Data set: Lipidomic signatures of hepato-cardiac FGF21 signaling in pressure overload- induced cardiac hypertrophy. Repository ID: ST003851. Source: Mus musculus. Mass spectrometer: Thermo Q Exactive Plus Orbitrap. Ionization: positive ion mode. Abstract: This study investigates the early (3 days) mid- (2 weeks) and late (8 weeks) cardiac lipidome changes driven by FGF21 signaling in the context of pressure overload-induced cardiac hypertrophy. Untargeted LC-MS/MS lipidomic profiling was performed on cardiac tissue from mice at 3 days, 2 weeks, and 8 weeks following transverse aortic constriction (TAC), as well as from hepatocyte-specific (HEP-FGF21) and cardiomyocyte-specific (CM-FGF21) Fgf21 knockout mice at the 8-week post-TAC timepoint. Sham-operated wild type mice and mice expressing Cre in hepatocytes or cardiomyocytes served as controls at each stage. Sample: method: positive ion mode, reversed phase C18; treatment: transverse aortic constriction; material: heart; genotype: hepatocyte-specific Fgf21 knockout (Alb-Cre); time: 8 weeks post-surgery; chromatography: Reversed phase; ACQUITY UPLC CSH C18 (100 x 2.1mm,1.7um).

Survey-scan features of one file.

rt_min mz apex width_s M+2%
4.00 852.5551 1.9e6 7 -
4.13 866.5920 2.6e6 19 -
4.19 828.5549 1.1e7 9 13
4.19 235.1918 2.4e6 15 -
4.22 221.1762 2.1e6 156 -
4.26 264.2182 2.0e6 107 -
4.31 806.5345 1.3e6 17 -
4.31 824.5450 1.2e6 19 -
4.38 235.1918 2.4e6 47 -
4.41 878.5710 1.8e7 8 18
4.41 786.5082 1.5e7 8 -
4.41 754.5394 1.5e6 10 -
4.47 804.5552 7.7e6 10 -
4.54 778.5396 9.0e6 9 -
4.62 780.5552 1.6e7 9 12
4.66 701.5603 6.8e6 10 -
4.66 836.5239 3.8e6 8 -
4.69 854.5708 1.2e7 8 16
4.75 804.5553 2.1e7 13 12
4.79 880.5867 4.3e6 9 -
4.85 754.5394 1.4e6 9 -
4.91 770.5139 1.5e6 8 -
4.94 830.5653 1.0e9 8 10
4.94 184.0736 1.6e7 8 -
4.97 762.5085 1.5e7 8 10
4.97 812.5252 5.9e6 8 -
4.97 625.5202 2.0e6 6 -
5.00 852.5519 2.5e6 17 -
5.04 730.5394 6.4e6 10 -
5.10 689.5601 3.4e6 9 -
5.10 208.1334 1.3e6 45 -
5.13 264.2182 2.2e6 87 -
5.13 208.1446 2.0e6 49 -
5.13 186.1239 1.3e6 45 -
5.16 792.5550 2.7e7 9 12
5.22 788.5233 2.8e8 10 13
5.22 903.6234 3.8e6 10 -
5.22 623.5042 2.1e6 8 -
5.22 937.6290 1.6e6 8 -
5.22 810.5054 1.6e6 12 -
5.25 806.5697 1.3e8 10 13
5.25 756.5551 2.1e7 21 11
5.25 856.5861 1.2e7 10 18
5.25 184.0736 4.5e6 10 -
5.25 235.1917 2.3e6 22 -
5.25 764.5605 1.5e6 10 -
5.29 780.5555 2.5e7 10 11
5.29 790.5755 2.0e6 10 -
5.35 832.5863 1.6e7 9 14
5.35 762.5079 1.7e6 8 -
5.35 719.5707 1.6e6 7 -
5.39 818.5706 9.3e6 11 13
5.41 862.6182 3.2e6 9 -
5.44 575.5043 7.8e6 9 -
5.44 764.5448 1.7e6 7 -
5.47 750.5083 2.5e6 7 -
5.50 782.5704 1.5e8 10 12
5.50 814.5755 5.9e6 9 -
5.50 768.5552 3.4e6 10 -
5.50 804.5529 2.5e6 11 -
5.57 235.1917 2.3e6 12 -
5.57 177.1237 1.3e6 47 -
5.60 764.5239 1.5e7 8 12
5.60 814.5395 8.2e6 8 -
5.63 738.5080 2.3e6 7 -
5.69 790.5396 1.0e7 7 13
5.69 776.5238 5.2e6 9 -
5.69 235.1918 2.3e6 9 -
5.69 816.5914 1.8e6 11 -
5.75 744.5548 9.0e6 8 -
5.75 794.5710 3.6e6 11 -
5.75 776.5601 1.7e6 9 -
5.79 858.6020 1.5e6 10 -
5.82 703.5766 1.1e8 8 9
5.82 184.0734 5.1e7 12 1
5.85 806.5656 2.7e9 12 11
5.85 740.5236 8.1e6 12 12
5.85 651.5356 2.0e6 10 -
5.85 201.7665 1.6e6 10 -
5.89 369.3515 2.9e6 10 -
5.89 790.5773 1.4e6 14 -
5.92 772.5293 3.6e7 10 13
5.92 235.1916 1.6e6 8 -
5.95 706.5395 1.3e7 9 8
5.98 770.5709 3.5e6 17 -
5.98 828.5512 2.3e6 25 -
5.98 778.5764 1.3e6 11 -
6.01 832.5845 2.1e8 11 14
6.01 450.4308 3.6e6 9 -
6.01 746.5133 1.5e6 9 -
6.11 729.5920 9.0e6 12 -
6.14 836.5448 3.7e7 10 13
6.14 951.6451 3.4e6 10 -
6.14 190.1341 1.9e6 35 -
6.14 185.1286 1.8e6 48 -
6.18 734.5135 2.8e6 10 -
6.18 221.1761 1.9e6 33 -
6.18 651.5358 1.6e6 20 -
6.18 792.5543 1.5e6 8 -
6.21 732.5554 3.2e7 16 9
6.21 766.5755 3.5e6 14 -
6.24 858.6014 1.1e7 10 18
6.24 946.6391 3.0e6 10 -
6.24 1002.6649 2.6e6 10 -
6.27 782.5681 1.2e9 10 13
6.27 764.5237 7.9e8 10 12
6.27 627.5357 4.1e7 10 9
6.27 904.5917 9.3e6 10 17
6.27 623.5043 8.6e6 10 -
6.27 887.5653 7.6e6 10 -
6.27 879.6231 7.2e6 10 16
6.30 185.0767 2.0e6 10 -
6.34 748.5288 3.3e6 10 -
6.34 760.5297 1.9e6 10 -
6.37 722.5129 4.9e6 10 -
6.40 808.5840 3.0e8 12 13
6.44 790.5378 4.2e8 8 11
6.44 820.5849 2.3e7 10 13
6.44 705.5920 1.9e7 10 9
6.44 905.6389 5.0e6 10 16
6.44 649.5200 4.8e6 8 -
6.44 774.5450 2.0e6 8 -
6.47 603.5355 9.2e6 10 -
6.53 758.5665 9.5e8 9 10
6.53 790.5739 3.4e8 9 15
6.53 184.0735 3.4e7 11 -
6.53 834.6018 8.6e6 13 13
6.56 577.5199 2.9e7 11 8
6.56 766.5592 4.8e6 11 -
6.56 749.5348 2.7e6 9 -
6.56 864.6334 2.6e6 11 -
6.59 812.5437 2.1e6 15 -
6.59 780.5526 1.5e6 11 -
6.66 724.5291 3.3e6 10 -
6.69 717.5922 1.3e7 10 9
6.69 816.5561 5.3e6 8 -
6.69 202.1440 1.4e6 21 -
6.72 784.5856 2.6e8 12 12
6.72 820.5859 8.1e7 10 13
6.72 740.5247 5.5e7 8 10
6.72 816.5916 2.9e7 12 13
6.72 651.5359 3.7e6 12 -
6.72 855.6234 1.3e6 8 -
6.72 850.5609 1.3e6 12 -
6.76 965.6606 2.1e6 13 -
6.76 867.5872 1.9e6 12 -
6.82 846.6020 2.1e6 13 -
6.85 720.5553 1.0e7 11 10
6.85 788.5451 1.3e6 13 -
6.88 792.5908 1.0e8 13 12
6.88 778.5400 5.1e6 9 -
6.88 275.2231 1.5e6 78 -
6.91 766.5400 5.9e7 13 11
6.91 881.6401 1.9e6 11 -
6.98 629.5514 2.7e6 10 -
7.01 808.5862 4.9e7 13 -
7.01 716.5243 3.6e7 10 9
7.01 818.6070 1.5e7 10 13
7.01 792.5570 4.9e6 8 -
7.01 235.1918 2.3e6 68 -
7.01 743.6087 1.8e6 10 -
7.01 831.6235 1.2e6 8 -
7.04 1464.0446 2.1e6 8 -
7.07 748.5274 4.3e8 11 12
7.07 766.5753 4.0e7 13 12
7.07 1496.0493 7.4e6 8 36
7.07 863.6285 5.1e6 11 16
7.07 603.5357 2.9e6 23 -
7.07 607.5094 2.9e6 11 -
7.07 266.2842 2.8e6 9 -
7.07 364.2611 2.6e6 8 -
7.07 385.2738 2.0e6 11 -
7.07 508.2829 1.4e6 11 -
7.11 770.5106 1.3e6 13 -
7.14 746.5718 5.6e6 21 -
7.14 220.1446 2.0e6 105 -
7.17 778.5395 4.5e7 9 11
7.17 241.1911 4.8e6 78 -
7.17 250.2026 2.0e6 65 -
7.17 225.1792 1.5e6 65 -
7.20 179.1181 5.5e6 105 -
7.20 204.1578 4.4e6 80 -
7.20 227.1755 4.0e6 105 -
7.20 277.2387 1.9e6 105 -
7.20 208.1446 1.8e6 76 -
7.20 291.2179 1.4e6 63 -
7.23 742.5402 2.6e7 10 10
7.23 796.5860 2.1e7 11 13
7.23 184.1697 4.2e6 107 -
7.23 804.5911 3.5e6 13 -
7.23 284.2332 2.8e6 65 -
7.23 261.1962 2.6e6 67 -
7.23 264.2182 2.1e6 78 -
7.23 220.1698 1.9e6 65 -
7.23 290.2227 1.8e6 65 -
7.23 283.2492 1.7e6 76 -
7.23 272.2219 1.6e6 105 -
7.23 249.1963 1.5e6 67 -
7.26 774.5447 1.8e8 12 13
7.26 810.6020 8.3e6 27 15
